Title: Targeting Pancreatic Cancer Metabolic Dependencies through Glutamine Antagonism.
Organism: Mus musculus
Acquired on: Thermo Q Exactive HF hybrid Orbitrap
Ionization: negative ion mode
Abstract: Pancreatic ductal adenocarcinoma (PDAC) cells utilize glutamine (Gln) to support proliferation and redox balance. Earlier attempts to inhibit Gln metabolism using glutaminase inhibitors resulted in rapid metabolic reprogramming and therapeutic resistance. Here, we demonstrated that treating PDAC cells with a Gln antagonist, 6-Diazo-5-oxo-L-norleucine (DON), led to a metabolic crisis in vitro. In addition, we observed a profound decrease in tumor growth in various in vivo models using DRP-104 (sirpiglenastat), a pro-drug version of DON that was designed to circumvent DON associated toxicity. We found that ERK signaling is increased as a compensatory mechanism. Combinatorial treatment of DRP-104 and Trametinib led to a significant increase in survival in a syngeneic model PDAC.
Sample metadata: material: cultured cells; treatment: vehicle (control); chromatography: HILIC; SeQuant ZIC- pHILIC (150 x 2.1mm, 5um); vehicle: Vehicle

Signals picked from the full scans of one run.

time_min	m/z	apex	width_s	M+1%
2.83	157.1571	7.0e4	12	-
2.83	220.0826	6.9e4	19	-
2.83	557.3270	3.8e4	30	-
2.83	187.1330	3.6e4	11	-
2.83	78.0045	3.2e4	19	-
2.83	270.2069	3.1e4	16	-
2.83	585.3394	3.1e4	33	-
2.83	697.4785	2.7e4	21	-
2.85	462.2976	7.9e4	36	32
2.85	78.0409	3.6e4	37	-
2.85	225.0759	3.1e4	23	-
2.87	274.1236	8.2e4	9	-
2.87	163.1118	6.7e4	18	-
2.87	121.9192	6.4e4	32	-
2.87	270.1161	6.0e4	13	-
2.87	78.0390	5.4e4	22	-
2.87	78.0172	5.4e4	16	-
2.87	78.0281	4.3e4	14	-
2.87	173.1174	2.8e4	12	-
2.87	381.2639	2.6e4	17	-
2.89	121.9395	6.3e4	9	-
2.89	249.0317	3.8e4	10	-
2.89	351.2166	3.7e4	18	-
2.89	282.0976	2.8e4	10	-
2.89	155.1068	2.8e4	10	-
2.89	277.1076	2.7e4	7	-
2.91	542.3446	4.5e4	39	-
2.93	311.1855	1.6e5	13	16
2.93	173.0243	1.3e5	10	-
2.93	78.0153	5.3e4	8	-
2.93	301.1569	5.0e4	15	-
2.93	319.1810	2.9e4	13	-
2.97	106.0397	1.1e5	6	-
2.97	556.3237	1.1e5	36	-
2.97	452.2771	4.7e4	39	-
2.97	270.0251	3.4e4	12	-
2.97	107.0352	3.3e4	10	-
2.99	166.0155	4.1e4	13	-
3.01	226.1805	9.3e4	27	-
3.03	89.0416	1.5e5	13	-
3.05	121.9147	4.4e4	8	-
3.05	355.2482	2.7e4	14	-
3.12	127.8960	6.3e4	60	-
3.12	136.8616	3.3e4	29	-
3.14	134.8641	1.4e5	16	-
3.16	121.9353	3.2e4	13	-
3.16	78.0131	3.0e4	9	-
3.18	121.8901	2.6e4	9	-
3.20	171.1019	1.4e5	11	-
3.23	228.1598	9.9e4	7	-
3.23	107.0350	9.0e4	6	-
3.23	369.2273	3.7e4	13	-
3.25	188.0379	3.0e4	6	-
3.25	145.0859	2.9e4	9	-
3.28	207.0114	1.5e5	6	-
3.28	185.0272	1.3e5	6	-
3.28	116.9272	8.4e4	6	-
3.28	543.2555	4.3e4	9	-
3.28	263.1491	2.6e4	6	-
3.30	214.1442	1.2e5	6	-
3.30	182.0451	7.0e4	6	-
3.30	157.0861	6.6e4	8	-
3.30	281.1747	4.6e4	6	-
3.30	165.0551	4.4e4	6	-
3.30	199.0966	3.5e4	8	-
3.30	630.2868	3.2e4	7	-
3.30	330.2025	2.9e4	7	-
3.30	183.1019	2.8e4	10	-
3.33	155.0704	8.3e4	11	-
3.33	311.1854	8.3e4	8	17
3.33	337.9054	3.5e4	11	-
3.33	286.1765	2.7e4	24	-
3.37	106.0397	1.6e5	5	-
3.37	277.1218	6.6e4	17	-
3.37	107.0349	5.0e4	9	-
3.37	400.0924	3.5e4	9	-
3.37	121.9130	3.2e4	14	-
3.39	78.0141	3.3e4	10	-
3.39	78.0137	2.9e4	6	-
3.41	166.0144	6.6e4	25	-
3.41	213.9629	4.6e4	13	-
3.41	93.0176	4.2e4	24	-
3.41	131.0699	4.2e4	6	-
3.41	185.0810	3.9e4	50	-
3.41	78.0362	3.0e4	16	-
3.43	134.8641	1.0e5	19	-
3.43	716.5211	4.6e4	123	-
3.43	121.9362	3.8e4	12	-
3.43	78.0366	3.3e4	13	-
3.45	121.9142	4.8e4	16	-
3.48	68.9844	1.2e5	5	-
3.48	69.0050	1.2e5	7	-
3.48	394.1609	8.3e4	27	20
3.48	166.0155	5.6e4	17	-
3.48	91.0370	4.9e4	40	-
3.48	94.9630	3.2e4	25	-
3.50	166.0924	6.6e4	11	-
3.50	137.0229	2.9e4	16	-
3.52	140.0708	3.3e4	15	-
3.55	166.0142	6.8e4	9	-
3.55	157.1226	5.1e4	7	-
3.55	93.0175	4.6e4	17	-
3.55	121.9154	3.6e4	10	-
3.57	111.0075	3.1e4	24	-
3.59	113.0059	1.8e5	9	-
3.59	131.0701	7.2e4	27	-
3.61	150.0007	1.4e5	11	-
3.61	121.0282	4.8e4	13	-
3.61	148.9999	3.2e4	16	-
3.66	106.0397	1.5e5	6	-
3.66	148.9995	4.5e4	14	-
3.69	91.0055	6.2e4	27	-
3.71	78.0378	3.9e4	10	-
3.74	116.9272	1.7e5	7	-
3.74	121.9356	6.9e4	6	-
3.74	91.0364	6.7e4	24	-
3.74	700.5266	5.9e4	144	-
3.74	165.5143	5.5e4	7	-
3.74	487.6555	4.9e4	11	-
3.74	794.5535	3.8e4	14	-
3.74	752.5588	3.2e4	23	-
3.74	121.9183	3.2e4	16	-
3.74	78.0273	2.9e4	11	-
3.74	160.0250	2.7e4	11	-
3.76	78.0357	9.5e4	11	-
3.76	78.0127	8.2e4	15	-
3.76	121.8925	6.8e4	8	-
3.76	143.9143	6.5e4	8	-
3.76	93.0174	6.1e4	5	-
3.76	165.5153	6.0e4	11	-
3.76	166.4429	5.9e4	12	-
3.76	170.0194	4.9e4	29	-
3.76	99.9243	3.8e4	8	-
3.76	745.5565	3.3e4	52	-
3.78	169.9694	1.2e5	15	-
3.78	121.9139	1.1e5	8	-
3.78	168.0142	1.0e5	6	-
3.78	121.9363	9.6e4	5	-
3.78	121.8908	9.0e4	20	-
3.78	78.0241	7.7e4	5	-
3.78	91.0050	6.5e4	22	-
3.78	726.5420	4.8e4	61	54
3.78	728.5576	4.7e4	30	-
3.78	78.0013	4.2e4	11	-
3.78	78.0469	4.1e4	11	-
3.78	166.6322	3.8e4	15	-
3.78	121.9564	3.2e4	12	-
3.78	717.5246	3.1e4	61	-
3.78	171.1016	2.7e4	29	-
3.80	167.0192	1.3e5	7	-
3.80	78.0350	1.0e5	5	-
3.80	121.9115	7.3e4	11	-
3.80	121.9100	6.0e4	9	-
3.80	78.0462	4.8e4	9	-
3.80	157.0492	3.3e4	20	-
3.80	121.8685	3.3e4	8	-
3.80	78.0290	3.1e4	16	-
3.80	121.9218	3.1e4	11	-
3.80	165.0405	3.0e4	12	-
3.80	171.1377	2.8e4	22	-
3.80	78.0401	2.7e4	11	-
3.80	180.0326	2.6e4	57	-
3.82	121.8894	1.1e5	5	-
3.82	121.9342	1.0e5	8	-
3.82	487.6460	6.4e4	15	-
3.82	293.1135	4.8e4	54	-
3.82	179.0552	4.4e4	36	-
3.82	168.9731	4.1e4	9	-
3.82	226.8004	2.8e4	35	-
3.82	121.8879	2.8e4	8	-
3.82	143.0336	2.7e4	9	-
3.82	121.9577	2.7e4	18	-
3.82	173.0443	2.6e4	41	-
3.85	806.5892	1.7e5	277	-
3.85	847.5871	1.3e5	167	-
3.85	121.9125	1.1e5	16	-
3.85	78.0129	8.7e4	8	-
3.85	78.0239	7.6e4	7	-
3.85	165.4738	7.1e4	7	-
3.85	744.5528	5.5e4	115	-
3.85	165.3270	5.4e4	12	-
3.85	166.6335	5.0e4	9	-
3.85	849.6021	4.2e4	67	-
3.85	78.0247	3.8e4	10	-
3.85	136.8622	3.7e4	14	-
3.85	121.9154	3.7e4	11	-
3.85	78.0136	3.5e4	10	-
3.85	78.0020	3.3e4	18	-
3.85	96.9682	2.7e4	12	-
3.87	107.0348	9.3e4	7	-
3.87	832.6047	8.2e4	220	54
3.87	166.4846	7.8e4	14	-
3.87	165.4741	7.6e4	8	-
3.87	78.0342	6.5e4	5	-
3.87	329.2872	4.2e4	159	-
3.87	233.1539	3.5e4	51	-
3.89	167.9352	1.1e5	8	-
3.89	166.9429	8.0e4	8	-
3.89	778.5569	7.3e4	150	-
3.89	750.5421	6.6e4	115	-
